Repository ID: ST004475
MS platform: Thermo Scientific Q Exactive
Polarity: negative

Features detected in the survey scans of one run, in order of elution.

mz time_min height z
353.014 1.37 8.7e4 -
123.045 1.37 4.6e4 -
191.859 1.38 1.9e5 -
514.284 1.38 1.0e5 -
409.253 1.38 9.6e4 -
278.995 1.38 8.4e4 -
817.579 1.38 7.9e4 -
76.012 1.38 7.7e4 -
152.035 1.38 7.3e4 -
192.067 1.38 6.2e4 -
187.861 1.38 5.8e4 -
165.056 1.38 5.4e4 -
203.799 1.39 2.7e5 -
138.860 1.39 1.6e5 -
143.868 1.39 1.2e5 -
268.801 1.39 1.2e5 -
127.874 1.39 5.7e4 -
191.857 1.39 5.6e4 -
136.862 1.40 2.7e5 -
151.874 1.40 2.5e5 -
170.848 1.40 1.0e5 -
842.582 1.40 7.5e4 -
182.010 1.40 7.1e4 -
175.840 1.41 2.5e5 -
173.843 1.41 2.3e5 -
171.831 1.41 1.7e5 -
77.015 1.41 8.6e4 -
178.834 1.41 6.3e4 -
209.949 1.42 3.1e5 -
180.860 1.42 1.2e5 -
157.864 1.42 6.5e4 -
208.845 1.42 6.1e4 -
86.025 1.42 5.6e4 -
195.898 1.43 2.8e5 -
140.036 1.43 5.4e4 -
333.091 1.44 2.4e5 1
197.720 1.44 2.3e5 -
192.049 1.44 1.9e5 -
195.724 1.44 1.9e5 -
173.829 1.44 1.4e5 -
121.031 1.44 1.3e5 -
369.068 1.44 8.5e4 -
188.035 1.44 7.9e4 -
869.610 1.44 7.6e4 -
162.905 1.44 7.3e4 -
179.860 1.44 6.3e4 -
97.965 1.44 6.0e4 -
246.913 1.44 4.0e4 -
138.890 1.45 1.6e5 -
176.981 1.45 1.2e5 -
159.905 1.45 1.0e5 -
178.859 1.45 1.0e5 -
173.004 1.45 8.2e4 -
174.861 1.45 8.2e4 -
234.802 1.45 7.9e4 -
236.799 1.45 7.6e4 -
177.860 1.45 7.3e4 -
469.220 1.45 7.0e4 -
226.996 1.45 6.2e4 -
319.176 1.45 6.1e4 -
158.863 1.45 6.0e4 -
210.842 1.45 6.0e4 -
276.978 1.45 5.9e4 -
443.164 1.45 5.7e4 -
170.829 1.45 5.3e4 -
168.832 1.46 2.6e5 -
130.957 1.46 1.3e5 -
227.023 1.46 1.3e5 -
152.884 1.46 1.1e5 -
170.911 1.46 9.6e4 -
214.988 1.46 8.2e4 -
162.772 1.46 7.4e4 -
152.937 1.46 7.3e4 -
96.960 1.46 6.7e4 -
227.129 1.46 5.1e4 -
299.202 1.46 4.1e4 -
87.020 1.46 3.7e4 -
150.887 1.46 1.4e5 -
816.531 1.46 1.3e5 -
330.919 1.46 1.3e5 -
319.056 1.46 5.9e4 -
332.916 1.46 5.5e4 -
208.935 1.46 5.2e4 -
165.067 1.46 4.6e4 -
194.956 1.47 1.4e5 -
168.914 1.47 1.3e5 -
254.939 1.47 6.4e4 -
251.945 1.47 5.5e4 -
130.996 1.48 3.1e5 -
194.906 1.48 8.6e4 -
154.934 1.48 5.8e4 -
258.921 1.48 4.8e4 -
129.870 1.48 3.4e4 -
227.165 1.48 3.3e4 -
141.071 1.49 3.4e5 -
146.867 1.49 1.7e5 -
817.534 1.49 6.8e4 -
162.906 1.49 4.9e4 -
223.849 1.49 3.4e4 -
186.958 1.49 3.3e4 -
248.973 1.50 9.1e4 -
210.931 1.50 6.2e4 -
126.936 1.50 5.0e4 -
182.046 1.50 3.8e4 -
133.051 1.50 3.6e4 -
195.139 1.51 3.8e4 -
100.934 1.51 3.6e4 -
252.942 1.52 1.7e5 -
144.870 1.52 1.6e5 -
99.009 1.52 1.2e5 -
276.932 1.52 3.6e4 -
792.531 1.53 4.9e4 -
197.082 1.53 3.4e4 -
102.020 1.53 3.4e4 -
130.944 1.54 4.5e4 -
139.998 1.54 3.9e4 -
200.951 1.54 3.5e4 -
155.046 1.54 3.5e4 -
253.942 1.54 3.0e4 -
168.030 1.55 3.4e4 -
128.933 1.56 3.0e4 -
96.009 1.56 2.9e4 -
246.008 1.57 6.1e4 -
250.019 1.57 5.0e4 -
199.954 1.57 4.4e4 -
844.562 1.57 3.9e4 -
117.976 1.57 3.7e4 -
169.017 1.58 6.6e4 -
178.978 1.58 5.1e4 -
244.138 1.58 3.3e4 -
332.059 1.59 2.9e4 -
212.970 1.60 4.2e4 -
166.994 1.60 3.4e4 -
242.961 1.60 3.3e4 -
116.935 1.60 3.2e4 -
167.037 1.60 3.0e4 -
160.908 1.61 5.2e4 -
129.871 1.61 3.0e4 -
197.958 1.62 1.0e5 -
99.009 1.62 9.2e4 -
128.892 1.63 2.1e5 1
129.006 1.63 8.2e4 -
154.051 1.63 3.5e4 -
140.964 1.66 1.7e5 -
197.720 1.66 5.3e4 -
195.724 1.66 4.3e4 -
160.777 1.66 4.2e4 -
162.773 1.66 4.0e4 -
120.038 1.66 3.1e4 -
158.909 1.68 3.1e4 -
278.938 1.71 3.4e4 -
93.021 1.82 3.7e4 -
219.845 1.83 1.2e5 -
271.835 1.83 3.3e4 -
261.813 1.83 3.2e4 -
269.838 1.84 3.0e4 -
182.930 1.85 2.9e5 1
259.816 1.85 2.6e5 -
519.348 1.85 5.0e4 -
258.819 1.85 4.3e4 -
299.829 1.85 4.1e4 -
301.826 1.85 4.1e4 -
86.025 1.85 3.1e4 -
125.947 1.85 2.9e4 -
186.104 1.86 3.2e5 -
459.327 1.86 1.5e5 1
221.842 1.86 8.3e4 -
312.172 1.86 7.6e4 -
106.041 1.86 7.6e4 -
177.845 1.86 7.4e4 -
179.842 1.86 7.1e4 -
256.822 1.86 4.5e4 -
253.827 1.86 4.3e4 -
175.965 1.86 3.7e4 -
263.852 1.86 3.5e4 -
118.005 1.86 3.1e4 -
346.260 1.86 3.1e4 -
158.072 1.86 3.0e4 -
195.976 1.87 1.2e5 -
193.979 1.87 1.0e5 -
164.984 1.87 7.5e4 -
197.973 1.87 6.0e4 -
144.970 1.87 5.9e4 -
208.991 1.87 3.7e4 -
137.061 1.87 3.7e4 -
223.849 1.87 3.3e4 -
191.108 1.87 3.3e4 -
140.976 1.88 1.9e5 -
200.961 1.88 8.0e4 -
116.004 1.88 5.3e4 -
163.988 1.88 4.1e4 -
199.964 1.88 3.3e4 -
123.949 1.88 3.2e4 -
207.994 1.88 2.9e4 -
297.153 1.89 2.4e5 1
142.973 1.89 1.8e5 -
301.217 1.89 1.6e5 1
215.051 1.89 1.0e5 -
146.966 1.89 9.0e4 -
82.030 1.89 7.3e4 -
